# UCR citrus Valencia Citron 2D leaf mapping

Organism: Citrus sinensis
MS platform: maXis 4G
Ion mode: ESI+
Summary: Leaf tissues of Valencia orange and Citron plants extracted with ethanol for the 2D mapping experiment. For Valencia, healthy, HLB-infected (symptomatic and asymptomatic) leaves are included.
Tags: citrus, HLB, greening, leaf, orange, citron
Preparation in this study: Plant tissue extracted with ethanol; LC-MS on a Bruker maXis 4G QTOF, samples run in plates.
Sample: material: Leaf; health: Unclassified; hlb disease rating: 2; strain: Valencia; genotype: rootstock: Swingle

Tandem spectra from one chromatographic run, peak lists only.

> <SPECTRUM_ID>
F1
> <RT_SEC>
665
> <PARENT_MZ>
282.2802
|m/z|abundance (%)|
|---:|---:|
|85.1012|10|
|109.0993|9|
|113.0933|10|
|141.1199|9|
|176.9932|12|
|177.1433|7|
|180.1501|7|
|203.1267|12|
|210.8853|17|
|223.0892|8|
|230.8672|13|
|233.8888|8|
|251.9131|9|
|253.8954|9|
|258.9048|14|
|259.9009|10|
|260.9027|9|
|261.8901|20|
|265.2506|17|
|267.2684|9|
|279.8925|8|
|282.2765|100|

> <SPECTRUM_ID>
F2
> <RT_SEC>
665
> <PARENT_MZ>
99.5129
|m/z|abundance (%)|
|---:|---:|
|83.0834|22|
|88.0053|35|
|97.0101|100|
|98.0071|21|

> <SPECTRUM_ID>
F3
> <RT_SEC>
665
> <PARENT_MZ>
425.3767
|m/z|abundance (%)|
|---:|---:|
|95.0842|20|
|109.1036|26|
|119.0874|17|
|134.1072|15|
|135.1165|29|
|174.9928|26|
|177.1584|15|
|181.0549|18|
|190.9992|14|
|205.1909|36|
|206.2009|18|
|231.2191|16|
|329.2675|19|
|359.2184|34|
|377.2231|20|
|378.2152|21|
|395.2238|28|
|396.2188|15|
|400.2287|17|
|402.2411|17|
|407.3924|16|
|425.3818|100|

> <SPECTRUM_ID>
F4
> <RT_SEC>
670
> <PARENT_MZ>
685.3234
|m/z|abundance (%)|
|---:|---:|
|423.2104|13|
|480.2420|12|
|483.2436|14|
|508.2782|14|
|509.2575|17|
|523.2687|14|
|524.2721|14|
|525.2789|19|
|538.3036|12|
|551.2664|28|
|552.2652|15|
|553.2745|30|
|569.2836|12|
|581.3118|18|
|611.2935|34|
|612.2855|38|
|613.2971|19|
|639.2828|74|
|640.2993|13|
|641.3272|34|
|642.3330|29|
|685.3247|100|

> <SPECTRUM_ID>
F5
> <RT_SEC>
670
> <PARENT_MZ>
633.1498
|m/z|abundance (%)|
|---:|---:|
|153.1241|5|
|207.0336|6|
|209.0318|5|
|223.0671|11|
|224.0647|15|
|225.0591|11|
|227.0394|6|
|298.0813|7|
|300.0646|8|
|301.0552|8|
|355.0728|29|
|357.0596|9|
|371.1103|6|
|372.1151|11|
|373.0986|26|
|374.0975|9|
|375.1022|10|
|446.1229|7|
|447.1217|11|
|449.1151|5|
|536.6760|5|
|633.1473|100|

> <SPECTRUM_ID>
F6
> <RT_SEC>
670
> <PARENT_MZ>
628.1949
|m/z|abundance (%)|
|---:|---:|
|167.0600|16|
|223.0644|100|
|225.0407|57|
|266.9967|20|
|281.0530|17|
|283.0307|17|
|284.0333|13|
|285.0091|66|
|297.0848|23|
|299.0629|79|
|300.0605|28|
|355.0686|86|
|356.0689|30|
|359.0312|45|
|371.0998|90|
|372.0089|12|
|372.1085|33|
|373.0855|22|
|429.0885|18|
|445.1183|32|
|446.1228|22|
|447.1139|13|

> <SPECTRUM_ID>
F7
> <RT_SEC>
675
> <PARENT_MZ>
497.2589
|m/z|abundance (%)|
|---:|---:|
|81.0681|16|
|91.0406|21|
|97.0274|30|
|103.0328|23|
|115.0392|23|
|123.1165|20|
|169.0001|19|
|189.0038|15|
|216.9475|20|
|225.0434|20|
|242.1486|18|
|332.1523|28|
|335.0762|18|
|335.1550|100|
|335.2617|32|
|336.1646|18|
|337.1468|21|
|338.1613|15|
|366.9643|20|
|367.6587|26|
|494.5632|75|
|495.5671|53|

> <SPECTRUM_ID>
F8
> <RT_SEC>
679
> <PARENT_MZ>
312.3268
|m/z|abundance (%)|
|---:|---:|
|102.0907|15|
|111.0596|10|
|133.0623|10|
|149.0423|8|
|149.0613|35|
|156.1420|9|
|158.1528|6|
|233.8976|10|
|257.0762|7|
|268.3013|18|
|273.1135|9|
|282.1426|10|
|293.0767|7|
|294.1798|11|
|294.9283|8|
|301.2232|9|
|302.7598|6|
|309.7420|12|
|312.3248|100|

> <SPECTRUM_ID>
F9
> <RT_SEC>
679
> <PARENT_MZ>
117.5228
|m/z|abundance (%)|
|---:|---:|
|94.9414|100|

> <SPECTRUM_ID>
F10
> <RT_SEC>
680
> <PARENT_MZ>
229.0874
|m/z|abundance (%)|
|---:|---:|
|118.9417|6|
|118.9651|8|
|125.0752|9|
|133.0267|9|
|145.0770|11|
|157.0646|10|
|162.0988|7|
|163.9686|11|
|197.0605|6|
|199.0376|7|
|200.9784|6|
|201.0528|9|
|201.0911|17|
|211.0748|7|
|213.0533|7|
|229.0867|100|

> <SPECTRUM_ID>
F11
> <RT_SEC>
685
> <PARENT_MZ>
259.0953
|m/z|abundance (%)|
|---:|---:|
|133.0747|5|
|141.9860|7|
|161.0575|4|
|172.0470|4|
|172.0882|7|
|184.0586|5|
|189.0555|16|
|190.0122|5|
|196.9747|4|
|203.0755|5|
|205.0466|8|
|215.0131|6|
|216.1375|5|
|228.8974|7|
|229.0491|31|
|231.0923|5|
|238.8790|5|
|238.9544|9|
|244.0733|5|
|253.9028|12|
|254.9079|5|
|259.0958|100|

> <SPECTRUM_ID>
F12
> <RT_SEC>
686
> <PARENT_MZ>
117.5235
|m/z|abundance (%)|
|---:|---:|
|115.9643|100|

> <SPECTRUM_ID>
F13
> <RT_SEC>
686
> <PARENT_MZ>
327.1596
|m/z|abundance (%)|
|---:|---:|
|82.9447|10|
|90.9821|15|
|116.9720|16|
|155.0851|10|
|156.9894|10|
|187.0753|9|
|212.8742|12|
|215.8763|9|
|230.8883|9|
|233.9034|17|
|239.0706|45|
|240.0912|14|
|251.9278|10|
|253.0865|12|
|261.8954|43|
|271.0990|21|
|279.9055|14|
|281.8991|35|
|284.2980|25|
|297.1127|16|
|310.3134|10|
|327.1580|100|

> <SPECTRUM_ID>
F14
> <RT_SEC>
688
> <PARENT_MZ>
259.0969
|m/z|abundance (%)|
|---:|---:|
|127.1107|4|
|128.0632|5|
|157.0601|5|
|161.0598|4|
|188.0875|4|
|189.0517|4|
|201.0526|10|
|205.0531|5|
|205.8794|6|
|217.0473|14|
|217.0861|4|
|217.8826|4|
|222.9001|5|
|228.8978|4|
|229.0505|15|
|235.8958|6|
|237.8933|5|
|244.0735|4|
|244.8967|7|
|245.0721|6|
|257.2552|4|
|259.0943|100|

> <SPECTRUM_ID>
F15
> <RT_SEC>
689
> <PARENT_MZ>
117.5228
|m/z|abundance (%)|
|---:|---:|
|97.0081|100|

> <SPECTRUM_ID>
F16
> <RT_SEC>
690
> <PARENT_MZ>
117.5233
|m/z|abundance (%)|
|---:|---:|
|94.9344|100|
|115.9619|90|

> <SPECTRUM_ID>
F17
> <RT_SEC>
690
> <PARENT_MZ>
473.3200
|m/z|abundance (%)|
|---:|---:|
|91.0536|11|
|91.9627|7|
|144.9921|8|
|155.0241|11|
|174.9514|7|
|184.8868|7|
|218.0444|8|
|249.0629|36|
|250.0732|22|
|262.8829|7|
|302.8193|9|
|305.0928|8|
|305.1301|26|
|306.1324|14|
|361.1955|100|
|362.1956|23|
|409.7485|9|
|417.2549|77|
|418.2598|30|
|426.7419|10|
|448.5033|7|
|473.3191|82|

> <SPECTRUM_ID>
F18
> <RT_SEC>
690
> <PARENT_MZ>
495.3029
|m/z|abundance (%)|
|---:|---:|
|145.0675|5|
|191.0694|8|
|202.0576|4|
|237.9940|5|
|259.1324|8|
|268.1833|4|
|302.7977|6|
|308.8299|7|
|357.2010|7|
|378.2300|6|
|379.7284|5|
|408.6945|5|
|415.4315|7|
|419.2543|6|
|428.7529|6|
|446.7298|5|
|451.7071|6|
|453.7290|5|
|457.8993|7|
|493.3957|5|
|493.5488|7|
|495.2981|100|

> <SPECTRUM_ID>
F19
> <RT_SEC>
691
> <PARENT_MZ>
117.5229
|m/z|abundance (%)|
|---:|---:|
|76.9115|96|
|76.9341|88|
|92.9473|96|
|95.9497|100|
|104.9299|100|
|115.9691|100|

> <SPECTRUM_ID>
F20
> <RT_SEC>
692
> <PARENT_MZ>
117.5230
|m/z|abundance (%)|
|---:|---:|
|76.9336|90|
|92.9513|100|
|112.9574|85|

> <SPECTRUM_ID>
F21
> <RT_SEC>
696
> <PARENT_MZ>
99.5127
|m/z|abundance (%)|
|---:|---:|
|79.0004|24|
|88.0069|89|
|92.9420|19|
|97.0107|100|
|98.0075|45|

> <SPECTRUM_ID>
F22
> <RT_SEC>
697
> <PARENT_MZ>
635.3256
|m/z|abundance (%)|
|---:|---:|
|404.2069|1|
|405.2056|1|
|419.1908|1|
|419.2250|2|
|431.1986|1|
|433.2390|1|
|447.2185|3|
|447.2569|2|
|459.2220|2|
|460.2240|5|
|461.2324|5|
|462.2334|1|
|487.2528|2|
|519.2665|2|
|533.2585|5|
|534.2668|3|
|535.2783|2|
|561.2860|16|
|562.2958|6|
|563.2999|4|
|607.2864|2|
|635.3236|100|

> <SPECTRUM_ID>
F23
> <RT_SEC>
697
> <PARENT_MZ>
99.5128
|m/z|abundance (%)|
|---:|---:|
|74.9364|27|
|89.0023|20|
|92.9498|15|
|97.0092|100|
|98.0087|15|

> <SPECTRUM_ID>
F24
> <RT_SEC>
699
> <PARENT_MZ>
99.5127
|m/z|abundance (%)|
|---:|---:|
|74.9280|14|
|88.0070|100|
|88.9942|32|
|97.0093|64|
|98.0080|22|

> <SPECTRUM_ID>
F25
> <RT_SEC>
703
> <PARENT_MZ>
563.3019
|m/z|abundance (%)|
|---:|---:|
|85.1070|4|
|115.1062|3|
|405.2050|5|
|415.7623|3|
|419.2290|3|
|420.2293|5|
|433.1930|6|
|434.2036|3|
|434.2579|3|
|435.2190|5|
|435.2529|6|
|436.2625|8|
|447.2112|10|
|447.2574|6|
|447.3626|3|
|448.2195|7|
|461.2307|4|
|489.2634|3|
|516.6530|4|
|535.2819|8|
|536.2688|3|
|563.3014|100|

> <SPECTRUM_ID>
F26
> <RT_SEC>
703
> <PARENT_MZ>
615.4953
|m/z|abundance (%)|
|---:|---:|
|80.9502|8|
|83.0820|13|
|87.0422|8|
|107.0848|11|
|109.1046|14|
|124.1204|8|
|141.0115|8|
|157.1030|12|
|175.1481|12|
|185.1358|10|
|202.1717|8|
|209.0906|10|
|221.2049|11|
|241.8613|11|
|335.2531|23|
|336.2417|8|
|337.2718|17|
|510.7069|11|
|556.6729|8|
|589.9373|8|
|597.5009|15|
|615.4980|100|

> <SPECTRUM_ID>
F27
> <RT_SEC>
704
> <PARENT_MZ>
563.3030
|m/z|abundance (%)|
|---:|---:|
|225.0188|4|
|310.3052|4|
|362.7884|4|
|405.2104|6|
|406.1918|4|
|417.2100|5|
|419.2246|4|
|429.7614|8|
|430.2375|4|
|433.2370|10|
|434.2485|4|
|435.2617|11|
|436.1269|4|
|447.2203|9|
|448.2531|5|
|460.2321|5|
|462.2306|4|
|474.2376|4|
|490.3261|5|
|505.2263|4|
|535.2750|7|
|563.3028|100|

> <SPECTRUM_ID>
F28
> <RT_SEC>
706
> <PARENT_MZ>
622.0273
|m/z|abundance (%)|
|---:|---:|
|157.1234|9|
|208.8945|8|
|282.8222|8|
|285.9449|9|
|292.9281|9|
|336.0518|12|
|355.1407|11|
|366.7117|11|
|393.9745|8|
|432.2271|9|
|452.7220|11|
|483.3488|9|
|553.7755|7|
|554.6760|9|
|557.8857|10|
|559.3440|8|
|559.6061|9|
|596.7759|9|
|618.4078|9|
|618.4910|8|
|619.3669|8|
|622.0266|100|

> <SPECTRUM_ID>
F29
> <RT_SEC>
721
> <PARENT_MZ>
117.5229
|m/z|abundance (%)|
|---:|---:|
|76.9321|98|
|85.0416|100|
|93.9564|45|
|94.9430|45|
|104.9360|42|

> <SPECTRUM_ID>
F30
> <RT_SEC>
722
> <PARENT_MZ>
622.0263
|m/z|abundance (%)|
|---:|---:|
|171.1173|9|
|187.0036|9|
|190.9067|14|
|191.9013|9|
|228.9031|11|
|249.9015|8|
|258.8820|8|
|267.9442|20|
|282.7056|9|
|285.8408|9|
|298.3275|15|
|390.7295|10|
|400.7368|12|
|403.7401|9|
|447.7031|9|
|460.2132|13|
|467.3541|9|
|477.9921|9|
|538.6553|9|
|619.3674|12|
|620.3757|9|
|622.0297|100|

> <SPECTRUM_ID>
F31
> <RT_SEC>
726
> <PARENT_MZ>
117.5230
|m/z|abundance (%)|
|---:|---:|
|76.9359|67|
|94.9464|100|

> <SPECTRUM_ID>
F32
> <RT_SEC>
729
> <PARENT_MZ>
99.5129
|m/z|abundance (%)|
|---:|---:|
|78.9988|28|
|83.0853|47|
|84.9463|42|
|88.0042|95|
|89.0050|40|
|97.0107|100|
|98.0086|72|

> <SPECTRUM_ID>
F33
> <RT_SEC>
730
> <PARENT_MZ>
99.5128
|m/z|abundance (%)|
|---:|---:|
|83.0850|7|
|92.9495|14|
|97.0101|100|
|98.0058|13|

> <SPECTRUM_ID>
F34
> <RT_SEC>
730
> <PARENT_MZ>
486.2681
|m/z|abundance (%)|
|---:|---:|
|91.0385|45|
|140.9837|18|
|148.9786|29|
|183.0739|14|
|184.9756|13|
|188.9827|13|
|228.0484|14|
|239.0289|13|
|263.0075|15|
|273.0628|14|
|275.0590|14|
|310.0987|56|
|330.1067|14|
|335.1480|22|
|335.2486|28|
|350.6815|14|
|356.1520|14|
|358.1446|100|
|359.1594|15|
|443.6550|13|
|447.4550|13|
|486.2660|21|

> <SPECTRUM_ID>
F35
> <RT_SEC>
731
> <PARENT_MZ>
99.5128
|m/z|abundance (%)|
|---:|---:|
|81.0359|19|
|88.0026|56|
|97.0104|100|

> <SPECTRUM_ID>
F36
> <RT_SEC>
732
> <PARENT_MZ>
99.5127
|m/z|abundance (%)|
|---:|---:|
|88.0055|11|
|97.0095|100|
|98.0079|13|

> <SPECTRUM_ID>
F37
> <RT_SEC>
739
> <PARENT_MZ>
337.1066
|m/z|abundance (%)|
|---:|---:|
|86.0343|9|
|125.1127|7|
|190.9095|8|
|200.9738|7|
|222.9074|9|
|237.9040|8|
|277.1407|4|
|308.9011|7|
|309.8981|13|
|327.8361|8|
|337.1015|100|

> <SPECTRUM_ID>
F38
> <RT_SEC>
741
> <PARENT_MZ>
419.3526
|m/z|abundance (%)|
|---:|---:|
|80.9486|7|
|82.9441|5|
|125.0595|4|
|141.0570|5|
|153.0559|78|
|154.0605|8|
|398.9305|3|
|419.3501|100|

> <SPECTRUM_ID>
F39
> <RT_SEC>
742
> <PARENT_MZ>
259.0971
|m/z|abundance (%)|
|---:|---:|
|155.0853|6|
|163.0806|3|
|177.0553|7|
|187.0400|4|
|189.0482|5|
|201.0548|17|
|205.0527|6|
|209.8992|4|
|210.8817|4|
|217.0464|6|
|227.0706|3|
|229.0490|28|
|231.0605|4|
|236.8875|3|
|243.0669|6|
|245.0747|5|
|251.8996|5|
|255.9156|5|
|259.0951|100|

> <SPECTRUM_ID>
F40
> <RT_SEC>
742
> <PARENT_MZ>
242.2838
|m/z|abundance (%)|
|---:|---:|
|107.0867|10|
|133.9729|9|
|135.0541|11|
|139.0820|7|
|160.0438|7|
|179.9772|5|
|184.8845|8|
|185.0746|7|
|186.1111|9|
|192.8725|8|
|197.9894|6|
|210.8876|16|
|218.0332|9|
|219.0296|8|
|233.8901|14|
|242.2828|100|

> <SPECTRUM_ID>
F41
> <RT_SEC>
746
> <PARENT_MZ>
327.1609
|m/z|abundance (%)|
|---:|---:|
|167.0840|8|
|211.0758|11|
|215.0390|9|
|220.8747|11|
|228.8960|24|
|238.8713|18|
|245.8788|9|
|247.9144|9|
|251.9210|12|
|256.8914|8|
|261.8944|39|
|262.8880|12|
|263.8993|9|
|279.9084|24|
|283.9066|7|
|284.9060|10|
|285.1179|10|
|285.9208|8|
|286.1085|9|
|287.9330|8|
|297.1102|16|
|327.1624|100|

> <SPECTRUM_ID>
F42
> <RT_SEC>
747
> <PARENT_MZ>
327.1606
|m/z|abundance (%)|
|---:|---:|
|90.9764|18|
|158.9645|14|
|183.0886|14|
|211.0714|24|
|221.9009|16|
|228.8913|18|
|233.8965|15|
|239.0718|13|
|239.2265|16|
|243.8871|25|
|244.1014|12|
|253.0880|13|
|254.9169|13|
|256.8859|16|
|261.8960|84|
|263.8907|33|
|271.0999|21|
|279.9050|40|
|281.8998|16|
|297.1123|20|
|302.9195|12|
|327.1631|100|

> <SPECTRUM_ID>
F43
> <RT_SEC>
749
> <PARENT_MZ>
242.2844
|m/z|abundance (%)|
|---:|---:|
|85.0931|9|
|99.1163|6|
|116.9758|9|
|122.9665|6|
|123.0648|8|
|142.1650|11|
|169.0657|10|
|176.0035|8|
|198.9644|8|
|201.0626|8|
|201.0769|10|
|210.8859|7|
|212.1164|8|
|215.0708|6|
|216.1323|7|
|223.1572|6|
|228.8984|17|
|233.9000|8|
|242.2874|100|

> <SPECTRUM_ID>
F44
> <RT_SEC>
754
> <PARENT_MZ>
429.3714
|m/z|abundance (%)|
|---:|---:|
|101.0624|5|
|117.9596|4|
|150.0974|4|
|161.0581|4|
|163.1151|11|
|165.0904|24|
|166.0981|12|
|177.0874|10|
|177.1237|5|
|186.1036|4|
|191.0827|5|
|205.1266|4|
|219.1344|7|
|223.0237|5|
|233.1504|6|
|288.8508|5|
|289.2173|5|
|362.7885|4|
|414.3463|4|
|425.7757|4|
|427.3136|6|
|429.3773|100|

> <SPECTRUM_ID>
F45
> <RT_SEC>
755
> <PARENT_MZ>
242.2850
|m/z|abundance (%)|
|---:|---:|
|85.0913|8|
|173.0575|12|
|175.0199|8|
|175.1026|10|
|176.1336|6|
|179.9764|9|
|180.1751|10|
|189.1105|12|
|201.0978|11|
|228.8932|10|
|233.8947|7|
|242.2832|100|

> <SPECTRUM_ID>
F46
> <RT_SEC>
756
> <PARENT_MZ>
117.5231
|m/z|abundance (%)|
|---:|---:|
|115.9668|100|

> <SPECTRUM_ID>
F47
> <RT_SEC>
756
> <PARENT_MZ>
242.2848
|m/z|abundance (%)|
|---:|---:|
|85.1012|4|
|107.9669|16|
|116.9706|7|
|131.9878|10|
|133.9721|5|
|161.9730|9|
|180.9634|6|
|200.1121|9|
|218.8652|4|
|228.1063|9|
|235.8829|7|
|238.9124|7|
|240.1694|5|
|242.2866|100|

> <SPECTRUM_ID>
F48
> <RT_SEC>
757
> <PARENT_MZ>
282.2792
|m/z|abundance (%)|
|---:|---:|
|90.9768|8|
|100.0736|12|
|113.1305|13|
|116.9691|14|
|149.1389|13|
|168.0839|11|
|174.8868|12|
|184.8908|11|
|200.8656|10|
|215.8898|18|
|220.8660|8|
|228.8987|16|
|233.8703|9|
|233.8957|14|
|239.8773|15|
|240.2721|15|
|258.9028|9|
|261.8959|34|
|277.1502|9|
|279.9138|24|
|280.2586|13|
|282.2767|100|

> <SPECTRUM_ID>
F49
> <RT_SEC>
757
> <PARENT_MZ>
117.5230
|m/z|abundance (%)|
|---:|---:|
|76.9303|100|

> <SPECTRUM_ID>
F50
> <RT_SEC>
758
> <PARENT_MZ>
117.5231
|m/z|abundance (%)|
|---:|---:|
|74.9377|100|
|76.9329|100|
|94.9445|85|
|102.9437|42|
|102.9586|73|

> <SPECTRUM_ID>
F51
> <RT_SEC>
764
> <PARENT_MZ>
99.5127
|m/z|abundance (%)|
|---:|---:|
|76.9898|14|
|88.0043|23|
|96.0145|16|
|97.0117|100|

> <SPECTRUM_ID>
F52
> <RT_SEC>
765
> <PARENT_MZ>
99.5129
|m/z|abundance (%)|
|---:|---:|
|79.9986|28|
|88.0051|97|
|89.0035|19|
|97.0107|100|
|98.0011|17|

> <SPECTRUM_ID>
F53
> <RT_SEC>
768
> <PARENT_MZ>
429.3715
|m/z|abundance (%)|
|---:|---:|
|137.1375|6|
|164.1091|6|
|165.0903|16|
|166.0986|11|
|170.0320|5|
|177.0758|6|
|184.8905|11|
|189.1244|7|
|190.9013|8|
|195.1003|5|
|197.9650|4|
|205.1221|12|
|219.1401|9|
|226.9455|5|
|233.1499|7|
|281.0802|5|
|303.2319|4|
|388.7712|9|
|407.7657|5|
|427.2213|7|
|427.3045|11|
|429.3706|100|

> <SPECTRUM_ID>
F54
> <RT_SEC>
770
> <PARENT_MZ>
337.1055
|m/z|abundance (%)|
|---:|---:|
|137.0879|8|
|140.0999|7|
|190.8960|3|
|193.2004|10|
|203.1281|5|
|207.1000|5|
|279.1051|7|
|290.8985|3|
|296.3265|8|
|307.0732|9|
|309.0129|5|
|335.2262|4|
|337.1081|100|

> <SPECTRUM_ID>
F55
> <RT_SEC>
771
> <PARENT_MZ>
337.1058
|m/z|abundance (%)|
|---:|---:|
|86.0633|4|
|90.9737|5|
|147.0826|4|
|149.0833|6|
|184.9798|5|
|185.1059|6|
|191.0572|4|
|195.1382|4|
|196.1726|4|
|202.0884|3|
|204.8938|3|
|223.0029|5|
|241.9978|4|
|288.8736|3|
|297.1311|4|
|308.8984|8|
|335.1506|2|
|337.1056|100|

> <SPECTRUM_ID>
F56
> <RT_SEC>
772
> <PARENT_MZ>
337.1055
|m/z|abundance (%)|
|---:|---:|
|145.9107|7|
|172.0860|6|
|182.9726|7|
|191.9033|6|
|200.8543|6|
|292.8908|4|
|294.2128|4|
|308.8900|6|
|311.8897|3|
|325.2070|6|
|335.2143|4|
|335.2694|12|
|337.1050|100|

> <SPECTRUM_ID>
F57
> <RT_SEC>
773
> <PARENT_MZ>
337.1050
|m/z|abundance (%)|
|---:|---:|
|90.9624|6|
|90.9724|9|
|95.0649|4|
|99.1176|6|
|165.9266|5|
|191.9013|8|
|284.1739|5|
|300.7859|6|
|326.2325|5|
|337.1022|100|

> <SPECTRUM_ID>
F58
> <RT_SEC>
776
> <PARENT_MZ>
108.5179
|m/z|abundance (%)|
|---:|---:|
|88.0042|17|
|98.0131|100|

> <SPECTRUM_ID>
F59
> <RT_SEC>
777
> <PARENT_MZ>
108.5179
|m/z|abundance (%)|
|---:|---:|
|80.5406|27|
|99.5161|59|
|106.0122|61|
|108.5199|100|

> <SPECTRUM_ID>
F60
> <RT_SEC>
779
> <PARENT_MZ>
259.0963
|m/z|abundance (%)|
|---:|---:|
|90.9710|10|
|115.9683|12|
|116.9740|9|
|147.0834|17|
|176.0534|10|
|181.0862|7|
|189.0459|10|
|190.0571|11|
|205.0517|19|
|213.0558|13|
|217.0557|28|
|217.0903|10|
|227.0626|15|
|229.0501|27|
|233.9115|11|
|240.1781|17|
|243.0430|11|
|243.0731|19|
|245.8805|9|
|246.0557|8|
|256.8987|11|
|259.0946|100|

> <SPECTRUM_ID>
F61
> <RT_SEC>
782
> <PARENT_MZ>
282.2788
|m/z|abundance (%)|
|---:|---:|
|114.0904|10|
|121.1008|12|
|125.0988|9|
|139.1499|15|
|170.1462|9|
|189.8780|16|
|211.8803|10|
|212.2066|11|
|227.2301|25|
|238.8811|14|
|240.2693|24|
|242.2857|10|
|242.8255|13|
|243.8783|21|
|244.9153|10|
|249.9038|10|
|256.8878|10|
|261.8943|16|
|266.2609|11|
|277.9134|11|
|279.9106|24|
|282.2817|100|

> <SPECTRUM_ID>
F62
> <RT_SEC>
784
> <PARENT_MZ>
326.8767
|m/z|abundance (%)|
|---:|---:|
|83.0855|13|
|90.9764|69|
|98.1015|12|
|158.9639|50|
|183.0799|13|
|210.8807|15|
|233.8999|33|
|234.9087|13|
|239.0681|15|
|243.1352|13|
|253.0912|15|
|256.8940|16|
|257.1490|23|
|259.0603|15|
|261.8943|100|
|263.8904|53|
|271.0974|14|
|279.9071|51|
|280.8939|19|
|302.9218|17|
|325.0464|13|
|325.3439|17|

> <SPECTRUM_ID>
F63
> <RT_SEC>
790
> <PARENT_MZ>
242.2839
|m/z|abundance (%)|
|---:|---:|
|85.1010|9|
|90.9765|8|
|112.0976|8|
|114.9559|5|
|133.9749|5|
|157.0668|6|
|161.9765|13|
|162.0990|6|
|184.8902|16|
|188.0831|7|
|222.9574|6|
|226.1830|11|
|228.8977|6|
|242.2819|100|
